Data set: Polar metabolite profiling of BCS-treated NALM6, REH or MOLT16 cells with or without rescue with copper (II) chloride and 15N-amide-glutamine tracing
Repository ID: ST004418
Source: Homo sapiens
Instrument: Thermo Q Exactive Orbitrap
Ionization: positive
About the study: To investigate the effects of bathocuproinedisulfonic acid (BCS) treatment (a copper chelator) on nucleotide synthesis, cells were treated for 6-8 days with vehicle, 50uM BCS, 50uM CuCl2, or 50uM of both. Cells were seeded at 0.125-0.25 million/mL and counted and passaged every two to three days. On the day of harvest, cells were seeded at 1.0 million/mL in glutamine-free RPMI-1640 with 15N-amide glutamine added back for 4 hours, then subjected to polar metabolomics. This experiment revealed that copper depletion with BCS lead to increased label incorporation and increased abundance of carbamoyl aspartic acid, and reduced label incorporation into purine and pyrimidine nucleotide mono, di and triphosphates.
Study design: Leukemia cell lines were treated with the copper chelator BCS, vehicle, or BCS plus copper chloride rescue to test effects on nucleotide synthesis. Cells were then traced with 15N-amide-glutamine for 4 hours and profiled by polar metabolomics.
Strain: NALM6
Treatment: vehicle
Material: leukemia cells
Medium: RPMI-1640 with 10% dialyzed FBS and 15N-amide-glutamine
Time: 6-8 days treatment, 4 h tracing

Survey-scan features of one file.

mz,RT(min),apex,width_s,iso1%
720.548,1.79,3.9e5,38,51
811.663,1.79,3.2e5,40,-
700.567,1.79,3.1e5,12,-
90.177,1.79,3.0e5,23,-
87.063,1.79,2.6e5,29,-
822.596,1.79,2.6e5,10,64
85.398,1.79,2.4e5,28,-
824.647,1.79,2.0e5,32,-
620.433,1.79,1.9e5,13,-
87.735,1.79,1.8e5,35,-
84.283,1.79,1.8e5,34,-
312.325,1.79,1.7e5,17,-
321.314,1.79,1.6e5,12,-
81.729,1.79,1.2e5,15,-
190.145,1.79,9.6e4,13,-
838.621,1.82,6.7e5,31,52
87.511,1.82,6.6e5,31,-
675.670,1.82,6.6e5,15,64
86.951,1.82,6.3e5,22,-
680.516,1.82,6.3e5,15,-
89.842,1.82,6.0e5,23,-
399.249,1.82,5.0e5,42,28
798.594,1.82,4.9e5,32,74
804.549,1.82,4.8e5,22,74
87.175,1.82,4.7e5,29,-
81.505,1.82,4.7e5,15,-
800.610,1.82,4.2e5,29,54
84.396,1.82,3.9e5,15,-
741.523,1.82,3.8e5,29,-
354.335,1.82,3.7e5,20,-
78.174,1.82,3.6e5,7,-
692.553,1.82,3.6e5,40,53
612.552,1.82,3.5e5,26,-
256.850,1.82,3.5e5,13,-
87.623,1.82,3.5e5,43,-
353.323,1.82,3.4e5,13,-
638.569,1.82,3.4e5,26,-
89.953,1.82,3.2e5,12,-
105.033,1.82,2.9e5,6,-
87.398,1.82,2.9e5,34,-
81.618,1.82,2.8e5,19,-
334.309,1.82,2.8e5,15,-
184.070,1.82,2.5e5,41,-
406.998,1.82,2.5e5,17,-
764.552,1.82,2.4e5,19,48
81.393,1.82,2.3e5,35,-
82.955,1.82,2.3e5,13,-
690.502,1.82,2.3e5,13,-
84.732,1.82,2.2e5,40,-
125.000,1.82,2.2e5,35,-
740.555,1.82,2.0e5,29,-
778.532,1.82,1.9e5,20,-
520.510,1.82,1.8e5,13,-
342.189,1.82,1.7e5,12,-
392.253,1.82,1.7e5,16,-
728.554,1.82,1.6e5,40,-
82.951,1.82,1.6e5,40,-
205.086,1.82,1.6e5,47,-
90.290,1.82,1.5e5,40,-
88.289,1.82,1.5e5,28,-
89.841,1.82,1.5e5,22,-
664.526,1.82,1.5e5,9,-
86.950,1.82,1.4e5,19,-
81.170,1.82,1.3e5,9,-
728.519,1.82,1.3e5,19,-
85.174,1.82,1.3e5,13,-
167.034,1.82,1.2e5,15,-
82.731,1.82,1.2e5,9,-
816.586,1.82,1.1e5,9,-
462.966,1.82,1.0e5,20,-
704.519,1.84,7.0e5,28,43
860.607,1.84,5.6e5,25,-
352.159,1.84,5.3e5,15,-
771.564,1.84,5.0e5,47,-
754.530,1.84,4.7e5,31,47
742.534,1.84,4.6e5,31,-
295.189,1.84,3.9e5,17,-
716.519,1.84,3.5e5,41,-
444.031,1.84,3.0e5,16,-
150.027,1.84,2.9e5,23,-
125.082,1.84,2.7e5,217,-
410.373,1.84,2.1e5,23,-
366.371,1.84,2.1e5,32,-
370.330,1.84,1.3e5,22,-
83.067,1.84,1.2e5,13,-
154.098,1.84,1.0e5,13,-
71.086,1.84,1.0e5,15,-
794.563,1.87,6.5e5,32,-
862.621,1.87,4.0e5,41,-
780.583,1.87,3.8e5,45,44
675.537,1.87,3.6e5,28,-
255.122,1.87,2.9e5,10,-
785.646,1.87,2.3e5,37,-
466.174,1.87,2.2e5,16,-
722.507,1.87,2.1e5,32,-
369.237,1.87,1.9e5,13,-
824.612,1.87,1.8e5,40,62
293.174,1.87,1.6e5,16,-
343.152,1.89,6.4e5,25,-
333.151,1.89,6.4e5,31,-
316.124,1.89,6.2e5,31,-
329.004,1.89,4.6e5,23,-
435.315,1.89,4.5e5,20,-
401.340,1.89,3.2e5,23,-
237.112,1.89,2.7e5,10,-
221.117,1.89,2.5e5,22,-
209.117,1.89,2.4e5,20,-
729.587,1.89,2.3e5,32,-
530.288,1.89,2.2e5,20,-
276.195,1.89,2.0e5,43,-
471.071,1.89,1.9e5,13,-
362.758,1.89,1.8e5,18,-
421.317,1.89,1.7e5,16,-
368.314,1.89,1.6e5,10,-
812.671,1.89,1.6e5,23,-
310.309,1.89,1.5e5,16,-
350.304,1.89,1.3e5,10,-
717.587,1.89,1.3e5,9,-
152.082,1.89,1.3e5,44,-
294.205,1.89,1.3e5,18,-
92.509,1.89,1.2e5,9,-
214.090,1.89,1.1e5,7,-
802.624,1.89,1.1e5,16,-
360.179,1.91,4.3e5,28,27
650.437,1.91,2.4e5,23,-
453.368,1.91,2.3e5,25,-
732.578,1.91,2.3e5,37,-
485.358,1.91,1.6e5,26,-
437.372,1.91,1.5e5,22,-
288.252,1.91,1.3e5,35,-
277.178,1.91,1.3e5,12,-
532.385,1.91,1.1e5,15,-
161.096,1.91,1.1e5,12,-
327.007,1.94,4.2e5,31,-
689.554,1.94,2.9e5,35,-
446.992,1.94,2.8e5,25,-
760.650,1.94,2.5e5,35,-
140.082,1.94,2.4e5,48,-
195.138,1.94,2.1e5,43,-
291.252,1.94,1.9e5,20,-
78.286,1.94,1.8e5,42,-
461.358,1.94,1.5e5,121,-
378.967,1.94,1.3e5,17,-
267.194,1.94,1.1e5,12,-
243.182,1.96,6.4e5,23,46
443.040,1.96,6.1e5,22,-
105.033,1.96,4.1e5,29,-
209.154,1.96,3.4e5,34,-
731.602,1.96,3.0e5,51,-
373.174,1.96,2.3e5,37,-
863.624,1.96,2.3e5,38,-
138.066,1.96,2.2e5,74,-
205.159,1.96,2.2e5,22,-
681.520,1.96,1.9e5,26,-
193.123,1.96,1.8e5,32,-
269.210,1.96,1.6e5,18,-
255.158,1.96,1.5e5,25,-
676.448,1.96,1.4e5,15,-
401.205,1.96,1.3e5,20,-
237.185,1.96,1.2e5,12,-
225.148,1.96,1.2e5,13,-
309.226,1.99,2.3e5,34,-
823.637,1.99,2.1e5,29,-
181.122,1.99,1.5e5,37,-
501.115,1.99,1.5e5,16,-
247.226,1.99,1.3e5,22,-
549.979,1.99,1.2e5,19,-
101.060,1.99,1.1e5,7,-
77.038,1.99,1.1e5,13,-
242.211,1.99,1.1e5,21,-
447.346,1.99,8.6e4,15,-
118.065,2.01,5.6e5,37,-
378.986,2.01,2.5e5,19,-
164.079,2.01,2.5e5,26,-
266.075,2.01,2.4e5,21,-
254.211,2.01,2.0e5,25,-
676.541,2.01,1.8e5,16,-
648.626,2.01,1.2e5,31,-
508.376,2.01,1.1e5,13,-
233.174,2.01,9.5e4,12,-
199.144,2.01,9.2e4,9,-
192.139,2.04,2.5e5,22,-
175.148,2.04,2.2e5,35,-
163.112,2.04,1.6e5,71,-
572.333,2.04,1.4e5,19,-
269.137,2.04,1.4e5,15,-
241.179,2.04,1.4e5,9,-
522.356,2.06,5.8e5,22,36
497.343,2.06,3.2e5,26,-
393.158,2.06,2.4e5,25,-
787.659,2.06,2.1e5,47,-
544.341,2.06,2.1e5,16,-
217.107,2.06,2.1e5,26,-
272.221,2.06,2.0e5,22,-
209.060,2.06,1.5e5,19,-
482.360,2.06,9.8e4,7,-
191.143,2.06,9.6e4,25,-
200.165,2.08,1.9e5,44,-
760.634,2.08,1.7e5,20,-
256.226,2.08,1.6e5,35,-
114.037,2.08,1.3e5,15,-
356.013,2.08,1.3e5,15,-
211.133,2.08,1.1e5,28,-
251.185,2.11,5.1e5,25,-
357.087,2.11,3.1e5,18,-
286.248,2.11,1.8e5,38,-
153.091,2.11,1.7e5,37,-
482.324,2.11,1.7e5,28,-
520.334,2.11,1.6e5,19,-
755.569,2.11,1.4e5,32,68
91.054,2.11,1.4e5,34,-
258.205,2.11,1.3e5,15,-
312.114,2.11,1.3e5,185,-
608.388,2.11,1.2e5,13,-
494.324,2.11,1.2e5,19,-
133.101,2.11,1.1e5,38,-
139.075,2.11,1.1e5,21,-
173.133,2.11,1.0e5,22,-
814.682,2.13,3.5e5,59,-
211.169,2.13,3.2e5,35,-
122.071,2.13,2.8e5,83,-
352.131,2.13,2.0e5,21,-
208.170,2.13,2.0e5,35,-
123.081,2.13,1.9e5,46,-
473.083,2.13,1.6e5,23,-
297.133,2.13,1.2e5,22,-
733.584,2.13,1.1e5,18,-
198.185,2.16,5.1e5,26,-
432.279,2.16,2.5e5,21,-
137.082,2.16,2.3e5,60,-
242.175,2.16,2.0e5,40,-
183.102,2.16,1.8e5,28,-
250.062,2.16,1.4e5,18,-
154.098,2.16,1.3e5,34,-
502.244,2.16,1.2e5,111,-
240.195,2.16,1.2e5,23,-
737.576,2.16,1.1e5,18,-
180.175,2.18,3.4e5,21,-
302.242,2.18,3.0e5,21,-
476.306,2.18,2.4e5,15,-
358.366,2.18,2.3e5,35,-
266.172,2.18,1.4e5,13,-
178.159,2.18,1.4e5,102,-
227.164,2.18,1.4e5,31,-
290.239,2.18,1.3e5,444,-
410.325,2.18,1.0e5,10,-
123.117,2.18,8.8e4,24,-
214.180,2.21,5.2e5,43,-
216.196,2.21,4.0e5,25,-
309.125,2.21,3.7e5,21,-
211.097,2.21,2.4e5,31,-
181.159,2.21,2.0e5,22,-
237.169,2.21,1.5e5,24,-
288.289,2.21,1.4e5,19,-
101.060,2.21,1.1e5,16,-
225.196,2.21,1.0e5,16,-
228.232,2.21,9.3e4,194,-
605.550,2.21,8.4e4,16,-
348.063,2.23,4.6e5,19,-
388.253,2.23,3.7e5,18,-
193.159,2.23,2.8e5,34,-
163.148,2.23,2.0e5,28,-
815.691,2.23,1.8e5,57,-
81.618,2.23,1.5e5,40,-
197.154,2.23,1.2e5,21,-
247.087,2.23,1.2e5,112,-
295.210,2.23,1.2e5,19,-
343.294,2.26,4.2e5,21,-
193.144,2.26,3.4e5,19,-
155.107,2.26,1.6e5,49,-
236.047,2.26,1.4e5,22,-
202.180,2.26,8.9e4,13,-
120.081,2.26,7.8e4,12,-
180.102,2.28,2.3e5,28,-
123.100,2.28,1.6e5,118,-
135.102,2.28,1.2e5,28,-
186.149,2.28,1.0e5,10,-
113.071,2.28,9.6e4,9,-
344.226,2.30,4.3e5,18,-
230.175,2.30,3.8e5,18,-
300.288,2.30,1.6e5,31,-
274.273,2.30,1.3e5,21,-
258.169,2.30,1.2e5,28,-
137.096,2.30,1.1e5,40,-
327.200,2.30,1.1e5,10,-
864.637,2.30,8.4e4,15,-
789.541,2.30,7.4e4,19,-
157.136,2.33,5.5e5,18,-
453.343,2.33,3.7e5,16,27
427.094,2.33,2.2e5,10,-
516.009,2.33,1.6e5,15,-
184.170,2.33,1.4e5,22,-
282.278,2.33,1.1e5,52,-
147.081,2.33,9.4e4,13,-
506.257,2.33,8.5e4,49,-
271.094,2.33,7.6e4,12,-
300.200,2.35,6.0e5,13,-
283.174,2.35,5.5e5,12,-
400.242,2.35,2.4e5,15,-
219.057,2.35,1.5e5,19,-
269.137,2.35,7.9e4,12,-
222.031,2.38,5.9e5,12,-
167.107,2.38,2.0e5,44,-
224.029,2.38,1.6e5,9,-
294.115,2.38,8.6e4,7,-
445.051,2.40,5.6e5,10,-
256.175,2.40,4.8e5,12,-
196.097,2.40,4.2e5,15,-
302.195,2.40,1.8e5,9,-
137.060,2.40,1.4e5,13,-
325.102,2.40,1.3e5,13,-
184.061,2.40,1.2e5,10,-
156.138,2.40,1.2e5,37,-
776.602,2.40,1.0e5,21,-
812.670,2.40,9.7e4,18,-
763.524,2.40,8.2e4,6,-
144.138,2.40,8.1e4,10,-
198.149,2.43,5.9e5,7,-
365.007,2.43,2.3e5,7,-
216.159,2.43,2.0e5,7,-
367.004,2.43,2.0e5,6,-
174.149,2.43,1.6e5,13,-
336.064,2.43,1.5e5,10,-
136.076,2.43,1.5e5,27,-
128.107,2.43,1.4e5,80,-
528.180,2.45,3.7e5,4,-
133.076,2.45,3.6e5,9,-
221.170,2.45,1.9e5,22,-
177.066,2.45,1.9e5,10,-
133.086,2.45,1.6e5,25,-
151.087,2.45,1.3e5,19,-
169.086,2.45,1.2e5,46,-
212.149,2.48,2.6e5,18,-
245.138,2.48,1.6e5,13,-
177.112,2.48,1.3e5,15,-
227.128,2.48,1.1e5,42,-
740.554,2.48,8.8e4,28,-
203.062,2.48,8.8e4,114,-
702.535,2.48,8.3e4,13,-
412.388,2.48,7.5e4,46,-
612.551,2.50,8.9e4,18,-
138.091,2.53,1.7e5,61,-
818.634,2.53,1.2e5,37,-
164.143,2.53,1.1e5,99,-
182.093,2.53,1.1e5,28,-
190.098,2.53,9.9e4,22,-
121.076,2.55,4.2e5,21,-
208.016,2.55,2.5e5,16,-
227.175,2.55,1.9e5,21,-
295.210,2.55,8.0e4,15,-
725.554,2.55,7.9e4,10,-
160.076,2.58,1.2e5,19,-
214.108,2.58,1.0e5,37,-
164.067,2.58,1.0e5,81,-
305.249,2.58,9.8e4,34,-
210.013,2.60,8.0e4,12,-
130.123,2.60,5.3e4,9,-
294.053,2.63,4.0e5,18,-
194.081,2.65,3.2e5,21,-
184.133,2.65,8.5e4,48,-
156.102,2.65,7.1e4,16,-
196.017,2.65,5.8e4,7,-
168.123,2.67,4.2e5,18,-
431.035,2.67,3.9e5,34,25
170.045,2.70,4.2e5,22,-
366.073,2.70,2.4e5,27,-
89.060,2.70,1.7e5,18,-
197.092,2.70,1.1e5,36,-
243.133,2.70,9.7e4,27,-
297.133,2.70,9.5e4,96,-
280.099,2.70,8.8e4,72,-
351.081,2.70,7.9e4,7,-
568.990,2.70,7.3e4,10,-
216.159,2.70,6.2e4,10,-
839.555,2.70,5.8e4,9,-
163.098,2.72,1.6e5,12,-
153.066,2.72,1.0e5,87,-
206.139,2.72,9.6e4,16,-
161.165,2.72,8.1e4,86,-
283.029,2.72,6.8e4,10,-
130.086,2.75,4.3e5,45,-
188.056,2.75,2.1e5,22,-
100.076,2.75,1.7e5,40,-
149.082,2.75,1.1e5,33,-
136.100,2.75,1.0e5,9,-
302.195,2.75,8.5e4,13,-
73.076,2.77,2.1e5,78,-
126.066,2.77,1.3e5,18,-
175.098,2.77,1.1e5,37,-
179.093,2.77,1.1e5,25,-
702.535,2.77,9.6e4,10,-
202.108,2.77,9.3e4,22,-
447.346,2.77,8.2e4,58,-
722.592,2.77,6.7e4,45,-
283.091,2.80,9.9e4,37,-
468.973,2.80,7.7e4,36,-
779.570,2.82,6.9e4,10,-
799.597,2.82,5.8e4,9,-
208.154,2.85,1.1e5,21,-
142.086,2.85,7.7e4,27,-
